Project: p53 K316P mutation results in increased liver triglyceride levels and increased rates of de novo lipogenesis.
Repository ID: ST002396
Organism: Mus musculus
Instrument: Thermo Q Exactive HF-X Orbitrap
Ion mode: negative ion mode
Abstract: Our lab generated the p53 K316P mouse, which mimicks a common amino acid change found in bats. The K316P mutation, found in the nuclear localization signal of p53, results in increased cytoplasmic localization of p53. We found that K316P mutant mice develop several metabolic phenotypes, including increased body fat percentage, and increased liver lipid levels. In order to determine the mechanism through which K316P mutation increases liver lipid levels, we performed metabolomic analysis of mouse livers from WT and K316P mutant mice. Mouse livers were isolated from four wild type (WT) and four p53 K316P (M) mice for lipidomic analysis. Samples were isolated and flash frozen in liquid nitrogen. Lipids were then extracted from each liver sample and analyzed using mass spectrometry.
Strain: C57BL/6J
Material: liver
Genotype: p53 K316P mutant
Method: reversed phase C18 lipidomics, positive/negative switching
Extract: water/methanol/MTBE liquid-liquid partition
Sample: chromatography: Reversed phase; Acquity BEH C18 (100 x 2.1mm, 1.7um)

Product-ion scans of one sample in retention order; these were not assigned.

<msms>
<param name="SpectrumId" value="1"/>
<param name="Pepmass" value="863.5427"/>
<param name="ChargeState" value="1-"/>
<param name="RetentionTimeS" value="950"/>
<mz>61.012 213.014 256.961</mz>
<intensity>87 100 36</intensity>
</msms>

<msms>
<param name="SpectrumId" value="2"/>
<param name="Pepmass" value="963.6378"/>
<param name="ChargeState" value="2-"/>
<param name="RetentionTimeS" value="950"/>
<mz>162.125 173.456 210.018 227.201 283.474 297.305 302.189 727.422 738.043 849.033 1353.364 1379.367 1836.505 1848.274</mz>
<intensity>20 27 57 100 23 23 38 33 24 29 26 22 25 27</intensity>
</msms>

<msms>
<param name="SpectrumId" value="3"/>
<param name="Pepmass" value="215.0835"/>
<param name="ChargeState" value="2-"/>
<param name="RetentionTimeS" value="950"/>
<mz>60.650 79.582 114.510 128.995 144.747 157.862 166.992 182.858 194.987 195.006 197.118 213.075 218.914 218.936</mz>
<intensity>23 15 17 31 17 20 54 38 100 26 18 17 35 28</intensity>
</msms>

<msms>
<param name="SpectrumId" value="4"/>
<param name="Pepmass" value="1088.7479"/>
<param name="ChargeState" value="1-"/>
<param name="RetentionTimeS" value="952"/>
<mz>101.071 115.086 140.185 143.118 155.082 186.125 197.129 272.131 283.064 302.234 508.352 893.622 961.627 1088.736</mz>
<intensity>65 35 26 63 58 72 100 34 30 54 47 45 32 54</intensity>
</msms>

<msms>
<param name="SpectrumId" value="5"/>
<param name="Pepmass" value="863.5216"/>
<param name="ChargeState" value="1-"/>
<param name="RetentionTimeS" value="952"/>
<mz>61.004 82.117 103.027 117.864 129.896 143.107 213.014 247.977 302.187 571.707 703.453</mz>
<intensity>78 37 36 37 42 44 100 38 91 43 46</intensity>
</msms>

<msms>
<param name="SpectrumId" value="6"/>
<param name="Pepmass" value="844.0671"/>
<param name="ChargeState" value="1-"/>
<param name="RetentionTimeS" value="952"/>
<mz>61.065 134.909 159.942 216.884 322.704 374.021 518.600 616.685 801.530</mz>
<intensity>25 29 28 100 31 27 27 27 31</intensity>
</msms>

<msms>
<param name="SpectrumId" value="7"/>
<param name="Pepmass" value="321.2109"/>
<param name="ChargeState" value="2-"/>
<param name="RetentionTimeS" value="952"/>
<mz>60.733 96.959 119.463 129.714 136.099 216.887 240.990 252.989 254.986 272.996 280.986 300.989 321.210</mz>
<intensity>4 46 3 3 3 11 4 4 7 3 4 7 100</intensity>
</msms>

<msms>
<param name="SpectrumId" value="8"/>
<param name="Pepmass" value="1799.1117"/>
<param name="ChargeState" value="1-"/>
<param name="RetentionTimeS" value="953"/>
<mz>132.098 158.925 161.222 164.343 268.105 1160.985 1325.249 1799.109</mz>
<intensity>37 73 41 40 53 62 46 100</intensity>
</msms>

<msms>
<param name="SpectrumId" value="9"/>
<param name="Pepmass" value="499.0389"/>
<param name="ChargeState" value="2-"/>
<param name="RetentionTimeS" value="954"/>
<mz>61.004 61.133 86.296 173.499 213.014 257.200 392.145 446.836 453.035</mz>
<intensity>24 10 10 12 15 11 10 10 100</intensity>
</msms>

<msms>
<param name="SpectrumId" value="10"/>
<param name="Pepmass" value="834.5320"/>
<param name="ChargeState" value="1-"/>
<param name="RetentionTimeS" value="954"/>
<mz>61.009 61.013 80.901 103.052 152.995 246.848 283.265</mz>
<intensity>100 67 52 49 48 49 92</intensity>
</msms>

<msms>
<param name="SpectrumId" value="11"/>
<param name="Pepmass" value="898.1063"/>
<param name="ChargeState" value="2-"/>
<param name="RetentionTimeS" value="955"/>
<mz>199.169 227.202 542.571 679.404</mz>
<intensity>21 100 22 37</intensity>
</msms>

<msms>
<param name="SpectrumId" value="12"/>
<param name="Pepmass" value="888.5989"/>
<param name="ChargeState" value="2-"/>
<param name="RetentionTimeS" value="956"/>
<mz>163.241 227.202 256.691 285.178 302.233 486.758 703.173 775.009 888.598</mz>
<intensity>14 100 13 14 31 16 24 15 29</intensity>
</msms>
